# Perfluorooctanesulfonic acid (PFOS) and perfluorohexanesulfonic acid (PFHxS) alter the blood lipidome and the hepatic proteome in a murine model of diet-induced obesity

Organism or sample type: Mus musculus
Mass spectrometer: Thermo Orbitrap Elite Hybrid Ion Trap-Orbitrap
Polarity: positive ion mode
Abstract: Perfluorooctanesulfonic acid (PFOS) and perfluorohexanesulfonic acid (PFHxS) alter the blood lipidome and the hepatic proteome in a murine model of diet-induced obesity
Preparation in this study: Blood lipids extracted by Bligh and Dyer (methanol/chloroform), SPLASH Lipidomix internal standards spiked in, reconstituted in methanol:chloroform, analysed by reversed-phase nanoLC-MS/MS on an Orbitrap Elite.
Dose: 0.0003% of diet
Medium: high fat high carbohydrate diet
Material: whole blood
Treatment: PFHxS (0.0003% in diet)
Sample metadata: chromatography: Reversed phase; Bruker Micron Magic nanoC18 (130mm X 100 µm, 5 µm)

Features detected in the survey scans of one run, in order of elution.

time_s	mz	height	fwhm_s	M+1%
3151	392.157	6.6e3	34	-
3151	507.121	5.9e3	62	-
3151	357.146	5.7e3	85	-
3151	424.897	4.4e3	55	-
3151	604.537	3.5e3	64	-
3151	625.085	3.2e3	46	-
3151	530.138	2.7e3	62	-
3151	406.172	2.4e3	46	-
3151	410.168	2.3e3	39	-
3151	351.130	2.1e3	43	-
3151	369.141	1.9e3	46	-
3151	365.146	1.9e3	38	-
3151	913.143	1.8e3	85	-
3151	517.309	1.5e3	29	-
3151	634.370	1.3e3	83	-
3151	587.125	1.3e3	21	-
3151	414.063	1.2e3	43	-
3151	644.390	1.1e3	66	-
3156	597.059	5.0e3	60	38
3156	601.518	3.3e3	67	45
3156	358.071	2.6e3	30	-
3156	594.375	1.7e3	94	-
3156	481.263	1.6e3	46	-
3156	420.188	1.6e3	33	-
3156	383.156	1.2e3	37	-
3156	698.295	1.2e3	26	-
3159	632.390	3.5e3	101	37
3159	648.385	1.8e3	98	-
3159	724.197	1.7e3	97	-
3159	400.579	1.4e3	33	-
3159	427.390	1.2e3	26	-
3159	452.076	1.1e3	28	-
3159	814.685	1.1e3	17	-
3162	577.518	1.1e4	64	39
3162	490.115	5.3e3	39	-
3162	436.890	5.0e3	51	-
3162	792.563	2.1e3	99	-
3162	646.262	1.6e3	16	-
3162	690.395	1.6e3	107	-
3162	479.187	1.5e3	34	-
3162	708.542	1.4e3	56	-
3162	508.125	1.3e3	56	-
3162	811.667	1.2e3	61	-
3162	608.392	1.1e3	80	-
3163	696.278	4.5e3	33	35
3163	655.314	4.1e3	86	36
3163	554.854	2.7e3	46	-
3163	624.386	2.1e3	82	-
3163	678.397	1.8e3	95	-
3163	433.047	1.5e3	99	-
3163	815.561	1.3e3	61	-
3163	441.240	1.1e3	9	-
3163	737.577	1.1e3	39	-
3165	399.580	3.7e3	65	-
3165	507.248	1.8e3	23	-
3165	568.264	1.7e3	31	-
3165	632.352	1.6e3	39	-
3165	616.176	1.6e3	101	-
3165	399.770	1.4e3	75	-
3165	837.548	1.2e3	68	-
3165	410.762	1.2e3	26	-
3168	566.321	1.8e4	33	30
3168	459.906	1.4e4	46	-
3168	570.546	1.1e4	64	40
3168	603.534	8.7e3	69	-
3168	477.917	4.5e3	56	-
3168	650.437	2.8e3	117	-
3168	408.909	2.1e3	42	-
3168	701.558	1.6e3	103	-
3168	603.103	1.6e3	65	-
3168	592.360	1.5e3	48	-
3168	651.533	1.4e3	58	-
3168	629.549	1.4e3	58	-
3168	704.413	1.3e3	73	-
3168	846.547	1.3e3	31	-
3168	775.568	1.3e3	49	-
3168	810.525	1.3e3	35	-
3168	838.556	1.2e3	103	-
3168	528.271	1.2e3	22	-
3168	858.584	1.2e3	84	-
3168	656.391	1.1e3	26	-
3168	640.089	1.1e3	39	-
3168	772.548	1.1e3	26	-
3168	814.522	1.0e3	69	-
3171	610.371	1.2e4	42	31
3171	570.355	4.1e3	119	-
3171	652.381	3.1e3	99	-
3171	580.360	2.3e3	69	-
3171	692.413	2.3e3	93	-
3171	764.542	1.7e3	60	-
3171	623.374	1.5e3	103	-
3171	766.450	1.5e3	80	-
3171	435.308	1.5e3	74	-
3174	518.322	1.2e4	38	26
3174	596.355	6.4e3	48	29
3174	543.325	4.4e3	51	-
3174	911.144	3.6e3	80	71
3174	708.407	2.0e3	64	-
3174	694.429	1.8e3	101	-
3174	658.406	1.8e3	55	-
3174	548.361	1.7e3	67	-
3174	483.248	1.6e3	85	-
3174	680.413	1.5e3	99	-
3174	762.456	1.5e3	89	-
3174	859.529	1.4e3	56	-
3174	789.545	1.4e3	89	-
3174	465.083	1.3e3	37	-
3174	677.296	1.2e3	75	-
3174	981.277	1.2e3	32	-
3174	800.159	1.1e3	70	-
3174	848.564	1.1e3	60	-
3174	904.554	9.8e2	83	-
3177	636.387	5.3e3	88	-
3177	672.279	5.1e3	46	38
3177	648.279	3.9e3	40	27
3177	666.397	3.6e3	85	39
3177	832.567	2.2e3	98	49
3177	722.424	2.1e3	116	-
3177	581.284	1.6e3	24	-
3177	791.247	1.6e3	85	75
3177	830.516	1.5e3	109	-
3177	912.523	1.4e3	46	-
3177	805.263	1.4e3	75	-
3177	828.536	1.2e3	52	-
3181	706.429	2.4e3	103	-
3181	559.303	1.5e3	42	-
3181	764.435	1.3e3	67	-
3181	828.503	1.0e3	52	-
3186	500.933	3.1e3	64	-
3186	748.439	1.7e3	66	-
3186	799.181	1.3e3	68	-
3190	1001.286	6.7e3	89	-
3190	431.068	2.9e3	59	40
3190	654.397	2.3e3	141	-
3190	601.088	1.3e3	37	-
3190	948.220	1.3e3	49	67
3190	728.144	1.3e3	53	-
3190	909.238	1.3e3	75	-
3190	391.284	1.2e3	32	-
3190	819.211	1.0e3	50	-
3190	929.266	1.0e3	54	-
3190	671.153	9.9e2	70	-
3190	734.424	9.7e2	58	-
3190	695.433	8.9e2	25	-
3190	894.229	8.0e2	20	-
3195	1149.325	1.9e3	74	-
3195	761.202	1.8e3	113	61
3195	947.220	1.2e3	50	-
3195	472.135	1.1e3	16	-
3195	806.481	1.0e3	53	-
3195	834.219	1.0e3	57	-
3198	852.248	7.1e3	88	53
3198	431.092	5.0e3	27	-
3198	780.465	2.4e3	86	-
3198	668.413	2.1e3	143	-
3198	637.390	1.9e3	84	-
3198	450.152	1.5e3	16	-
3198	595.137	1.1e3	55	-
3198	806.262	1.0e3	27	-
3198	857.572	9.7e2	20	-
3198	448.099	9.7e2	22	-
3198	886.546	8.5e2	61	-
3198	831.557	7.6e2	13	-
3200	838.196	2.0e3	74	-
3200	1076.305	1.9e3	73	-
3200	764.471	1.3e3	69	-
3200	730.159	1.3e3	65	-
3200	855.247	9.9e2	43	-
3200	835.220	9.8e2	22	-
3200	523.132	9.2e2	24	-
3200	1078.263	8.7e2	19	-
3200	932.224	8.1e2	55	-
3201	924.269	1.3e4	92	86
3201	727.144	1.5e3	49	-
3201	623.316	1.4e3	77	-
3201	920.549	7.8e2	66	-
3204	1220.343	2.2e3	116	-
3204	563.165	9.9e2	47	-
3204	982.257	9.0e2	55	-
3206	1002.285	3.5e3	77	42
3206	724.440	2.2e3	110	-
3206	1223.344	1.6e3	76	-
3206	1150.324	9.9e2	57	-
3206	1077.304	8.9e2	38	-
3206	718.429	7.4e2	52	-
3207	850.250	1.3e4	85	66
3207	650.403	3.2e3	91	41
3207	703.213	1.6e3	78	-
3207	583.324	1.2e3	69	-
3207	810.527	1.0e3	34	-
3207	639.072	8.6e2	32	-
3207	834.585	7.7e2	48	-
3209	999.288	1.4e4	85	-
3209	546.282	3.1e3	89	35
3209	669.155	2.4e3	116	61
3209	432.885	2.4e3	87	-
3209	854.246	1.7e3	90	-
3209	428.891	1.3e3	15	-
3209	781.469	1.2e3	46	-
3209	839.197	9.9e2	61	-
3209	612.200	9.6e2	58	-
3209	980.278	8.3e2	18	-
3209	1295.365	8.1e2	22	-
3210	927.268	4.4e3	84	49
3210	530.403	1.3e3	66	-
3212	566.345	7.4e2	17	-
3214	1296.364	8.4e2	24	-
3214	826.595	6.7e2	25	-
3214	858.205	6.6e2	28	-
3216	618.156	7.7e2	28	-
3216	857.573	6.4e2	36	-
3217	704.211	1.2e3	75	-
3217	927.248	1.0e3	43	75
3217	833.572	9.2e2	41	-
3217	1224.344	8.5e2	62	-
3217	848.528	6.5e2	26	-
3219	529.399	4.9e3	80	-
3219	702.213	2.7e3	86	-
3219	710.424	1.3e3	64	-
3219	725.443	1.0e3	38	-
3219	983.258	8.8e2	38	-
3219	603.139	8.7e2	33	-
3219	694.135	7.1e2	18	-
3220	842.590	8.3e2	16	-
3220	765.179	7.3e2	21	-
3220	655.401	7.1e2	75	-
3223	804.466	7.6e2	25	-
3223	612.163	6.9e2	55	-
3231	551.381	7.4e2	46	-
3231	752.434	6.6e2	21	-
3234	448.099	7.3e2	21	-
3235	674.295	1.1e3	73	-
3235	770.607	6.5e2	19	-
3237	656.319	6.5e2	36	-
3245	449.121	7.0e2	39	-
3245	812.616	6.6e2	10	-
3248	707.542	6.5e2	15	-
3250	371.316	1.5e3	21	-
3250	414.270	1.1e3	21	-
3252	862.545	7.4e2	10	-
3258	432.090	6.7e2	16	-
3258	1150.323	6.4e2	21	-
3260	428.891	2.5e3	7	-
3260	434.882	2.0e3	10	-
3260	778.450	9.6e2	19	-
3263	435.810	7.1e2	32	-
3281	430.888	4.3e3	6	-
3281	432.885	4.0e3	9	-
3281	434.883	2.0e3	9	-
3283	392.288	8.5e2	12	-
3291	449.121	6.9e2	24	-
